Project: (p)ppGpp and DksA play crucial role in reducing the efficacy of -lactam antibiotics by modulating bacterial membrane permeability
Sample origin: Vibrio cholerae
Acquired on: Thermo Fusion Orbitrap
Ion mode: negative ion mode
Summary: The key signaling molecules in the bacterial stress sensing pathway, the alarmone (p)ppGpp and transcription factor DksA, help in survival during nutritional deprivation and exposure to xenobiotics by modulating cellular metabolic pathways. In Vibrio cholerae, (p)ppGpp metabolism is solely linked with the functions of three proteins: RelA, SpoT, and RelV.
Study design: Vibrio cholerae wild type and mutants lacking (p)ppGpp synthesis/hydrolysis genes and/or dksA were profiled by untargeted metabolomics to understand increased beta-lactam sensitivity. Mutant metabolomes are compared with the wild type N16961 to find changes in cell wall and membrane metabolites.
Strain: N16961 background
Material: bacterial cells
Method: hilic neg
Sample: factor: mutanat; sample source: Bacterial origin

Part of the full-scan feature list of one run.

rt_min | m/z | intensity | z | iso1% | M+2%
6.08 | 186.000 | 9.3e3 | - | - | -
6.08 | 209.009 | 8.5e3 | - | - | -
6.08 | 303.084 | 7.7e3 | - | - | -
6.11 | 726.213 | 5.1e4 | - | - | -
6.11 | 403.076 | 5.1e4 | - | - | -
6.11 | 618.086 | 4.6e4 | - | - | -
6.11 | 806.344 | 4.5e4 | - | - | -
6.11 | 266.005 | 4.5e4 | - | - | -
6.11 | 260.089 | 4.2e4 | - | - | -
6.11 | 118.998 | 4.1e4 | - | - | -
6.11 | 398.026 | 4.0e4 | - | - | -
6.11 | 447.102 | 3.5e4 | - | - | -
6.11 | 379.956 | 3.4e4 | - | - | -
6.11 | 298.034 | 3.3e4 | - | - | -
6.11 | 256.023 | 2.5e4 | - | - | -
6.11 | 283.977 | 2.3e4 | - | - | -
6.11 | 330.061 | 2.3e4 | - | - | -
6.11 | 136.964 | 2.2e4 | - | - | -
6.11 | 317.047 | 2.2e4 | - | - | -
6.11 | 598.161 | 2.2e4 | - | - | -
6.11 | 405.092 | 2.2e4 | - | - | -
6.11 | 231.099 | 2.1e4 | - | - | -
6.11 | 215.104 | 1.6e4 | - | - | -
6.11 | 99.028 | 1.6e4 | - | - | -
6.11 | 185.057 | 1.5e4 | - | - | -
6.11 | 345.071 | 1.5e4 | - | - | -
6.11 | 513.123 | 1.4e4 | - | - | -
6.11 | 334.126 | 1.4e4 | - | - | -
6.11 | 171.077 | 1.4e4 | - | - | -
6.11 | 404.060 | 1.2e4 | - | - | -
6.11 | 99.045 | 9.9e3 | - | - | -
6.11 | 272.054 | 6.7e3 | - | - | -
6.14 | 406.076 | 5.1e4 | - | - | -
6.14 | 166.975 | 4.8e4 | - | - | -
6.14 | 291.084 | 3.7e4 | - | - | -
6.14 | 196.976 | 3.1e4 | - | - | -
6.14 | 728.229 | 2.5e4 | - | - | -
6.14 | 135.030 | 2.3e4 | - | - | -
6.14 | 493.109 | 2.1e4 | - | - | -
6.14 | 765.100 | 1.9e4 | - | - | -
6.14 | 170.995 | 1.9e4 | - | - | -
6.14 | 383.015 | 1.7e4 | - | - | -
6.14 | 302.029 | 1.1e4 | - | - | -
6.14 | 260.041 | 9.8e3 | - | - | -
6.14 | 373.066 | 9.2e3 | - | - | -
6.14 | 415.113 | 7.7e3 | - | - | -
6.17 | 614.642 | 5.7e4 | - | - | -
6.17 | 588.656 | 5.0e4 | 2 | 44 | -
6.17 | 290.100 | 4.0e4 | - | - | -
6.17 | 266.958 | 3.1e4 | - | - | -
6.17 | 287.018 | 2.9e4 | - | - | -
6.17 | 363.611 | 2.7e4 | - | - | -
6.17 | 644.653 | 2.4e4 | - | - | -
6.17 | 427.005 | 2.0e4 | - | - | -
6.17 | 396.994 | 1.9e4 | - | - | -
6.17 | 516.054 | 1.9e4 | - | - | -
6.17 | 421.006 | 1.7e4 | - | - | -
6.17 | 553.048 | 1.5e4 | - | - | -
6.17 | 338.067 | 1.3e4 | - | - | -
6.17 | 445.087 | 1.3e4 | - | - | -
6.17 | 304.924 | 1.0e4 | - | - | -
6.17 | 271.034 | 1.0e4 | - | - | -
6.17 | 153.991 | 8.8e3 | - | - | -
6.17 | 249.025 | 8.7e3 | - | - | -
6.17 | 487.026 | 7.9e3 | - | - | -
6.20 | 305.028 | 5.7e4 | - | - | -
6.20 | 343.020 | 5.6e4 | - | - | -
6.20 | 482.102 | 5.0e4 | - | - | -
6.20 | 268.916 | 4.9e4 | - | - | -
6.20 | 268.983 | 4.5e4 | - | - | -
6.20 | 363.034 | 3.9e4 | - | - | -
6.20 | 638.031 | 2.3e4 | - | - | -
6.20 | 258.987 | 2.1e4 | - | - | -
6.20 | 336.973 | 2.0e4 | - | - | -
6.20 | 560.145 | 1.9e4 | - | - | -
6.20 | 472.063 | 1.8e4 | - | - | -
6.20 | 270.932 | 1.7e4 | - | - | -
6.20 | 461.082 | 1.7e4 | - | - | -
6.20 | 725.679 | 1.5e4 | - | - | -
6.20 | 248.957 | 1.5e4 | - | - | -
6.20 | 479.011 | 1.4e4 | - | - | -
6.20 | 329.031 | 1.4e4 | - | - | -
6.20 | 543.604 | 1.3e4 | - | - | -
6.20 | 328.937 | 1.2e4 | - | - | -
6.20 | 402.995 | 1.1e4 | - | - | -
6.20 | 283.105 | 9.7e3 | - | - | -
6.20 | 198.017 | 9.3e3 | - | - | -
6.20 | 436.966 | 9.1e3 | - | - | -
6.23 | 358.055 | 5.1e4 | - | - | -
6.23 | 310.958 | 5.1e4 | - | - | -
6.23 | 310.994 | 3.3e4 | - | - | -
6.23 | 530.069 | 2.5e4 | - | - | -
6.23 | 288.997 | 2.4e4 | - | - | -
6.23 | 583.059 | 2.3e4 | - | - | -
6.23 | 526.998 | 2.2e4 | - | - | -
6.23 | 466.977 | 2.0e4 | - | - | -
6.23 | 468.992 | 1.6e4 | - | - | -
6.23 | 606.086 | 1.5e4 | - | - | -
6.23 | 273.002 | 1.3e4 | - | - | -
6.23 | 564.953 | 1.1e4 | - | - | -
